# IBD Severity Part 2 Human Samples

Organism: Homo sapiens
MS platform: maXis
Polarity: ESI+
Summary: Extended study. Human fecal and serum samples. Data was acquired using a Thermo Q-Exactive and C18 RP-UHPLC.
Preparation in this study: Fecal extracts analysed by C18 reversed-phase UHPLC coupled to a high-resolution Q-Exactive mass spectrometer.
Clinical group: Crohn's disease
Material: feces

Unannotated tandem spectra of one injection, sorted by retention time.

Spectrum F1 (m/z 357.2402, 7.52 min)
339.2221 : 100
321.2067 : 34
83.0862 : 17
121.1013 : 13
322.2107 : 13
340.2249 : 13
135.1157 : 11
133.1026 : 10
90.9764 : 10
88.0757 : 10
84.9596 : 9
132.9259 : 9
95.0867 : 9
128.9880 : 9
273.1395 : 8
105.0692 : 8
97.9942 : 8
69.0698 : 8
167.0441 : 8
301.1693 : 7
77.0059 : 7
72.9597 : 6
123.1161 : 6
144.9932 : 6
231.0864 : 6
168.8620 : 6
114.9173 : 6
205.2016 : 6

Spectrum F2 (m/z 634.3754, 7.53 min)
357.2312 : 100
339.2198 : 74
375.2410 : 52
321.2132 : 25
89.0594 : 12
293.1407 : 6
155.1068 : 6
133.0849 : 5
423.1880 : 5
144.0772 : 5

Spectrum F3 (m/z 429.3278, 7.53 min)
339.2195 : 100
357.2296 : 41
340.2240 : 35
321.2097 : 32
358.2353 : 32
322.2148 : 23
375.2420 : 11
341.2236 : 9
343.2156 : 7
335.1885 : 5
360.2356 : 5
134.0180 : 5

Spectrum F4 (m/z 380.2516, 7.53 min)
339.2202 : 100
321.2124 : 41
357.2306 : 38
340.2259 : 24
322.2135 : 14
358.2416 : 9
80.9478 : 9
341.2292 : 6
375.2409 : 5
146.9971 : 4
71.9521 : 4

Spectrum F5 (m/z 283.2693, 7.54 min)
93.0702 : 100
83.0851 : 81
69.0701 : 81
107.0849 : 77
79.0542 : 72
81.0703 : 69
95.0853 : 69
121.1005 : 52
97.1007 : 43
97.0645 : 40
135.1165 : 37
109.1007 : 34
91.0547 : 28
149.1322 : 25
67.0539 : 21
71.0850 : 18
111.0800 : 18
125.0968 : 17
83.0493 : 15
163.1485 : 12
85.1036 : 11
105.0696 : 11
119.0877 : 10
77.0378 : 10
94.0733 : 10
122.1026 : 9
98.0671 : 8
123.1180 : 8

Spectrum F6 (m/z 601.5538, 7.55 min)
283.2641 : 100
265.2527 : 99
247.2420 : 69
284.2652 : 32
135.1173 : 21
266.2570 : 20
111.0809 : 17
213.1850 : 17
125.0944 : 17
157.1219 : 15
163.1460 : 14
209.1893 : 14
177.1629 : 12
83.0860 : 11
139.1127 : 11
149.1336 : 11
95.0852 : 11
71.0859 : 10
167.1432 : 10
241.2140 : 9
153.1249 : 9
111.1198 : 8
171.1361 : 8
85.1024 : 8
248.2461 : 8
97.1017 : 8
181.1571 : 7
97.0660 : 7

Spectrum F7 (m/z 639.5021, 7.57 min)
357.2310 : 100
339.2191 : 92
375.2408 : 44
358.2356 : 22
340.2234 : 13
321.2083 : 13
376.2462 : 6
359.2320 : 5

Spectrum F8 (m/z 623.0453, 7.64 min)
540.0051 : 100
477.9885 : 36
558.0170 : 31
393.9710 : 23
475.9954 : 22
455.9881 : 18
413.9783 : 15
415.9723 : 14
541.0076 : 13
289.9417 : 7
331.9544 : 7
351.9563 : 6
457.9832 : 5
353.9543 : 5
395.9637 : 5

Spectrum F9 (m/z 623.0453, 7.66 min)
540.0065 : 100
477.9882 : 50
558.0159 : 25
455.9847 : 17
475.9956 : 15
413.9772 : 14
541.0151 : 13
393.9765 : 12
415.9710 : 9
351.9586 : 8
331.9576 : 7
457.9829 : 7
478.9938 : 5
476.9954 : 4
204.9724 : 4
269.9376 : 4

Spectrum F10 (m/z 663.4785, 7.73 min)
89.0596 : 100
607.3810 : 53

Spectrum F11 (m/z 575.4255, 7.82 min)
260.1521 : 100
102.0674 : 85

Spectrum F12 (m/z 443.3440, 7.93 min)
80.9466 : 100

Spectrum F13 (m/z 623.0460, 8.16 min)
540.0065 : 100
477.9899 : 32
558.0145 : 29
455.9882 : 19
475.9956 : 18
393.9713 : 16
415.9711 : 14
541.0088 : 9
331.9542 : 9
413.9764 : 8
351.9610 : 8
457.9833 : 7
269.9360 : 6
559.0225 : 6
289.9480 : 6
311.9430 : 5
89.0619 : 5
416.9649 : 5
478.9821 : 5

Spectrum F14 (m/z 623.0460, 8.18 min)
540.0073 : 100
477.9880 : 38
558.0132 : 36
475.9926 : 26
393.9710 : 22
541.0105 : 18
413.9732 : 14
455.9905 : 11
415.9723 : 10
331.9545 : 10
351.9599 : 9
457.9852 : 8
559.0223 : 7
291.9360 : 6
353.9525 : 6
476.9926 : 6
289.9427 : 5
333.9565 : 5

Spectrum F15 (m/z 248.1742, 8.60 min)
124.0868 : 100
125.0897 : 11
148.0854 : 11
165.1131 : 8
107.0619 : 6
217.8609 : 4
93.0691 : 4
203.8855 : 3
212.9323 : 3

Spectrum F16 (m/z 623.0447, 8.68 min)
540.0081 : 100
477.9927 : 34
558.0167 : 31
475.9948 : 22
455.9878 : 20
393.9716 : 13
415.9702 : 10
541.0065 : 10
413.9759 : 9
331.9521 : 9
416.9615 : 6
602.0236 : 5
478.9927 : 5
248.9802 : 5
411.9855 : 5
291.9383 : 4
351.9574 : 4
125.9926 : 4
353.9518 : 4

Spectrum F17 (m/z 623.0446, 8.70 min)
540.0075 : 100
477.9890 : 35
558.0160 : 29
475.9929 : 19
393.9706 : 18
415.9727 : 15
455.9886 : 15
413.9795 : 10
541.0049 : 10
331.9545 : 9
478.9819 : 7
351.9594 : 7
291.9398 : 6

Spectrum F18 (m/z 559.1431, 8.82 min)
357.0682 : 100

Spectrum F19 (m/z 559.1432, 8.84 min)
223.0647 : 100
299.0598 : 70
286.0025 : 69
90.9771 : 67
544.1233 : 66
497.2791 : 64

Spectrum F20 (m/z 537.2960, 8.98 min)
535.2729 : 100
507.2791 : 27
509.2957 : 19
355.0719 : 13
449.2368 : 13
508.2428 : 11
437.2721 : 10
184.8905 : 9
463.2817 : 8
522.2540 : 7
162.9067 : 7
465.2511 : 7
256.2574 : 7
436.2499 : 7
266.9996 : 6
510.3052 : 6
435.2527 : 6
287.0089 : 6

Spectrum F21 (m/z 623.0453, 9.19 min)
540.0059 : 100
477.9886 : 38
558.0181 : 30
393.9686 : 22
455.9903 : 16
475.9948 : 13
413.9763 : 13
415.9725 : 11
541.0056 : 9
331.9570 : 8
351.9593 : 8
478.9872 : 7
333.9492 : 6
395.9703 : 5
602.0191 : 5
289.9449 : 5
269.9376 : 5
247.9315 : 5

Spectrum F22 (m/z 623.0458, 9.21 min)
540.0065 : 100
477.9922 : 38
558.0146 : 31
393.9702 : 24
475.9969 : 21
455.9880 : 16
413.9794 : 13
415.9748 : 10
289.9449 : 9
541.0007 : 7
457.9816 : 7
331.9570 : 7
287.9513 : 7
478.9788 : 6
495.9952 : 5
269.9369 : 5
395.9659 : 5
354.9426 : 5
290.9267 : 5
291.9412 : 4
125.9895 : 4
353.9536 : 4

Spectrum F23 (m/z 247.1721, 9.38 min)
124.0868 : 100
107.0597 : 19
148.0876 : 16
66.0343 : 11
83.0611 : 7
165.1144 : 7
189.1155 : 6
125.0834 : 5
118.9666 : 4

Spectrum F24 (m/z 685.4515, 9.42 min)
184.8873 : 100
216.9206 : 72

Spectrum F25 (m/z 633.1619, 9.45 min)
299.0816 : 100
285.8094 : 87
360.3284 : 87
346.7881 : 85
184.8921 : 84

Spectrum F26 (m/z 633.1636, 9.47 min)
357.0690 : 100
355.0692 : 56
356.0729 : 38
361.0281 : 38
223.0564 : 34
287.0127 : 31
184.8893 : 26
372.0979 : 26
73.0467 : 26
151.0250 : 23
221.1301 : 23
360.0247 : 23
190.9252 : 21
299.0628 : 20
285.0147 : 19
158.9600 : 19
297.1817 : 19
371.1093 : 18

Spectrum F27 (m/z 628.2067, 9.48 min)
355.0708 : 100
223.0655 : 37
299.0618 : 30
356.0728 : 27
225.0429 : 20
371.0996 : 19
429.0954 : 18
281.0529 : 18
285.0070 : 15
359.0239 : 14
300.0635 : 14
184.8962 : 13
267.0009 : 12
357.0732 : 11
297.0796 : 11
268.9997 : 9
341.0077 : 9
268.0069 : 8
301.0667 : 8
224.0605 : 8
372.1107 : 8
73.0457 : 7
115.9624 : 7
283.0384 : 6
625.0502 : 6
284.8062 : 6
282.0488 : 6
149.0427 : 6

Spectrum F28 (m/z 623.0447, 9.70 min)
540.0069 : 100
477.9904 : 40
475.9931 : 30
558.0172 : 27
393.9723 : 24
455.9885 : 19
541.0079 : 18
415.9737 : 15
413.9803 : 13
331.9558 : 12
351.9601 : 5
329.9603 : 5
289.9431 : 5
476.9980 : 5
391.9763 : 4
559.0067 : 4

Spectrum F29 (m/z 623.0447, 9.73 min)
540.0055 : 100
477.9882 : 49
558.0169 : 30
393.9711 : 23
455.9858 : 19
475.9956 : 18
541.0142 : 14
415.9770 : 12
413.9796 : 11
331.9526 : 10
478.9865 : 9
457.9832 : 9
289.9428 : 5
353.9568 : 5
351.9594 : 4
291.9391 : 4

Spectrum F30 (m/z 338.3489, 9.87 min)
83.0854 : 100
69.0697 : 75
97.1010 : 73
95.0854 : 64
100.0760 : 60
121.1009 : 59
107.0850 : 55
81.0697 : 54
93.0703 : 50
135.1170 : 50
109.1012 : 47
97.0645 : 35
71.0849 : 34
111.0810 : 33
149.1324 : 31
86.0592 : 24
79.0533 : 23
114.0916 : 22
111.1170 : 20
139.1108 : 19
163.1484 : 17
84.0873 : 16
72.0449 : 16
125.0959 : 16
67.0543 : 16
85.1005 : 14
296.3298 : 12
128.1073 : 11

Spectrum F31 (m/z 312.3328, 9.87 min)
88.0752 : 100
102.0926 : 79
97.0640 : 34
130.1193 : 32
83.0850 : 26
200.1993 : 19
111.0809 : 18
97.1015 : 18
93.0695 : 15
116.1054 : 15
149.1341 : 15
128.1072 : 13
256.2780 : 11

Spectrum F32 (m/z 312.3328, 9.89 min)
88.0749 : 100
102.0912 : 75
116.1071 : 69
74.0587 : 29
97.1010 : 26
93.0746 : 22
97.0619 : 22
163.1459 : 17
103.0957 : 16

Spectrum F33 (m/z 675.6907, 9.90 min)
338.3416 : 100
339.3456 : 26
321.3152 : 26
303.3061 : 15
322.3192 : 7
111.1163 : 5
97.1008 : 5
149.1330 : 4
135.1162 : 4
304.3082 : 4
142.1227 : 4
226.2176 : 3
282.2794 : 3
184.1697 : 3
83.0858 : 3
121.1014 : 3
170.1535 : 3
156.1381 : 3
123.1156 : 3

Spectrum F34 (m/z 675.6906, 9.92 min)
338.3419 : 100
321.3148 : 25
339.3451 : 24
303.3041 : 13
322.3182 : 6
111.1166 : 6
97.1006 : 5
83.0855 : 4
121.1004 : 4
128.1075 : 4
95.0852 : 4
304.3084 : 3
340.3482 : 3
135.1174 : 3
114.0910 : 3

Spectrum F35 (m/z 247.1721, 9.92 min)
124.0865 : 100
148.0855 : 16
107.0598 : 15
125.0897 : 12
165.1145 : 10
83.0601 : 6
80.9475 : 5

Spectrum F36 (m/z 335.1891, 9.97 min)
83.0856 : 100
95.0852 : 88
93.0700 : 72
97.1012 : 63
107.0851 : 62
135.1172 : 54
69.0695 : 54
100.0761 : 53
121.1011 : 53
109.1010 : 51
81.0701 : 44
114.0912 : 41
97.0647 : 40
71.0856 : 32
79.0532 : 32
111.0817 : 32
125.0960 : 28
86.0601 : 28
111.1168 : 28
149.1321 : 23
139.1113 : 19
67.0541 : 14
128.1081 : 14
321.3160 : 12
163.1480 : 12
142.1217 : 12
100.1137 : 12
77.0378 : 12

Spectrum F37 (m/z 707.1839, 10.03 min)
357.0669 : 100
355.2597 : 99
337.2618 : 65
301.0554 : 52
551.3267 : 48
663.4612 : 48
300.0609 : 47
371.1000 : 41
299.0711 : 40
430.2999 : 39
200.9547 : 38
319.2331 : 38
124.0872 : 35
206.8904 : 35
356.0655 : 33
344.7684 : 31

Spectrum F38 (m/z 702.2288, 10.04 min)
355.0676 : 100
223.0631 : 41
299.0641 : 39
359.0298 : 37
371.0997 : 32
356.0724 : 30
429.0893 : 25
357.0625 : 23
281.0510 : 19
285.0078 : 19
445.1190 : 18
73.0477 : 18
372.0991 : 18
508.5847 : 18
267.0027 : 15
341.0200 : 15
430.0947 : 14
373.0945 : 12
80.9495 : 11
360.0270 : 10
224.0683 : 10
431.0824 : 10
284.8103 : 10
343.0175 : 9
301.0725 : 9
123.0399 : 7
237.1082 : 7
298.0886 : 7

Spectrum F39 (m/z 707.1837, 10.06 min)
356.0706 : 100
357.0701 : 75
355.0683 : 65
430.0902 : 59
372.1058 : 58
359.0322 : 55
223.0656 : 49
429.0901 : 47
225.0625 : 43
299.0612 : 40
432.0868 : 40
300.0583 : 38
362.0240 : 37
552.3336 : 35
224.0636 : 34
282.0498 : 34
319.2418 : 34
607.3882 : 32
267.0012 : 32
373.0984 : 31
361.0290 : 31
361.3317 : 30
343.0192 : 29
145.0991 : 27
495.2710 : 27
301.0593 : 25
371.1889 : 24
704.5110 : 23

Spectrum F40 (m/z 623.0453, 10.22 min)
540.0047 : 100
477.9911 : 36
558.0165 : 32
455.9898 : 13
393.9699 : 12
475.9941 : 12
541.0131 : 11
413.9744 : 10
415.9745 : 10
351.9579 : 9
559.0183 : 8
331.9513 : 8
478.9843 : 6
290.9272 : 5
287.9499 : 4
457.9816 : 4
373.9620 : 4

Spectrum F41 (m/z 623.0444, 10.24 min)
540.0060 : 100
558.0131 : 33
477.9908 : 27
475.9932 : 26
455.9866 : 18
393.9710 : 15
415.9713 : 12
541.0102 : 11
413.9748 : 10
373.9639 : 7
457.9830 : 7
391.9713 : 7
331.9532 : 6
351.9639 : 6
395.9659 : 5
416.9527 : 5
478.9952 : 5
289.9422 : 5
247.9310 : 4
292.9244 : 4

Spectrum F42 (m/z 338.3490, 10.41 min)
95.0852 : 100
83.0856 : 87
121.1008 : 67
69.0701 : 65
81.0701 : 58
97.1003 : 54
100.0766 : 54
135.1169 : 50
93.0703 : 49
97.0644 : 44
149.1332 : 38
109.1026 : 33
107.0866 : 32
111.0811 : 29
83.0489 : 27
125.0960 : 26
139.1106 : 25
67.0544 : 25
86.0605 : 23
296.3336 : 22
71.0850 : 22
128.1074 : 21
79.0543 : 20
100.1110 : 19
163.1464 : 18
142.1609 : 15
153.1269 : 15
114.0934 : 13

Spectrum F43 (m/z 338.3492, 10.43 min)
83.0859 : 100
97.1012 : 95
69.0698 : 87
95.0856 : 80
107.0851 : 65
81.0696 : 61
93.0697 : 57
121.1011 : 56
135.1161 : 55
100.0748 : 45
97.0647 : 43
79.0544 : 34
114.0907 : 29
111.0808 : 28
111.1178 : 28
109.1003 : 27
149.1318 : 23
128.1065 : 22
83.0496 : 21
125.0972 : 20
153.1284 : 20
296.3295 : 19
96.0890 : 15
86.0594 : 15
71.0850 : 15
86.0960 : 14
91.0537 : 13
80.0573 : 12

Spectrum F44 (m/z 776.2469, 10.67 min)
355.0700 : 100
299.0606 : 34
223.0632 : 34
371.1007 : 30
359.0335 : 28
372.1023 : 28
429.0872 : 26
285.0085 : 25
356.0727 : 24
445.1172 : 18
281.0533 : 14
430.0919 : 13
360.0313 : 12
300.0697 : 12
239.0967 : 11
341.0247 : 10
431.0847 : 10
374.1067 : 9
357.0779 : 9
447.1147 : 8
373.0963 : 7
287.0058 : 7
297.0811 : 7
301.0585 : 6
167.0584 : 6
503.1114 : 6
64.9751 : 6
343.0260 : 6

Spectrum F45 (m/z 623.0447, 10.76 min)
540.0060 : 100
477.9858 : 36
558.0212 : 28
393.9734 : 17
541.0076 : 16
413.9821 : 16
455.9872 : 13
476.0000 : 10
331.9550 : 8
353.9552 : 7
415.9770 : 6
248.9772 : 6
395.9590 : 6
311.9668 : 6
559.0353 : 5
457.9870 : 5
351.9626 : 5

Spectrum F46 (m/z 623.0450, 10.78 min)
540.0078 : 100
477.9897 : 38
558.0199 : 35
475.9984 : 22
455.9848 : 20
393.9726 : 17
415.9785 : 11
331.9540 : 10
413.9786 : 10
541.0079 : 8
216.9216 : 7
478.9940 : 6
371.9683 : 6
289.9444 : 6
351.9618 : 5
559.0218 : 5
495.9992 : 5
353.9567 : 5
269.9318 : 5

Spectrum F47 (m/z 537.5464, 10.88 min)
282.2791 : 100
299.3075 : 28
318.7950 : 21
283.2823 : 20
281.2967 : 17
363.7882 : 16
336.8034 : 11
453.7848 : 10
381.7952 : 10
408.7924 : 10
300.3114 : 9
471.7905 : 9
426.8007 : 8
354.8112 : 5
80.9487 : 5
397.8017 : 5
382.7975 : 5
364.7981 : 5
285.8265 : 5
231.7785 : 4
219.8695 : 4
284.2886 : 4
379.7849 : 4
267.1163 : 4
309.1263 : 4
343.8185 : 4
409.7848 : 4
284.8315 : 4

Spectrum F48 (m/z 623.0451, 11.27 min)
540.0067 : 100
477.9908 : 25
393.9737 : 24
558.0150 : 21
413.9809 : 15
475.9986 : 15
216.9246 : 14
158.9644 : 13
351.9593 : 11
455.9881 : 11
331.9553 : 8
415.9728 : 7
457.9805 : 6
80.9499 : 6
90.9768 : 6
290.9280 : 5
395.9602 : 5
333.9451 : 5
541.0068 : 5
356.9948 : 5
416.9267 : 5
290.0065 : 4
309.1665 : 4
274.9413 : 4
226.9492 : 4
538.0048 : 4
132.9873 : 4
164.0800 : 4

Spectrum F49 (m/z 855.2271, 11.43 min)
355.0700 : 100
357.0629 : 41
356.0735 : 38
371.1025 : 36
226.9498 : 32
372.0962 : 25
216.9219 : 20
505.0999 : 17
431.0855 : 17
430.0798 : 17
300.0661 : 16
302.0667 : 15
420.8714 : 15
410.8570 : 14
429.0796 : 14
359.0410 : 13
295.1482 : 13
373.0891 : 13
432.0880 : 13
851.6339 : 13
515.7750 : 12
447.1170 : 12

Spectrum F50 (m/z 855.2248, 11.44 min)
355.0710 : 100
357.0708 : 75
356.0704 : 58
226.9522 : 55
216.9251 : 41
446.1209 : 40
372.0981 : 38
374.1004 : 35
431.0975 : 30
285.0077 : 29
360.0276 : 28
223.0597 : 26
429.0913 : 24
299.0661 : 21
432.0877 : 21
373.0986 : 20
352.8893 : 19
371.0950 : 19
200.9545 : 18
359.0264 : 18
358.0662 : 17
504.1118 : 17
852.7131 : 17
90.9779 : 17
301.0605 : 16
312.9487 : 16
375.8339 : 16
422.8120 : 16

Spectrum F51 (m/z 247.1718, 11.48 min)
124.0867 : 100
148.0863 : 17
83.0605 : 12
107.0615 : 11
125.0907 : 5
165.1122 : 4
149.0921 : 3
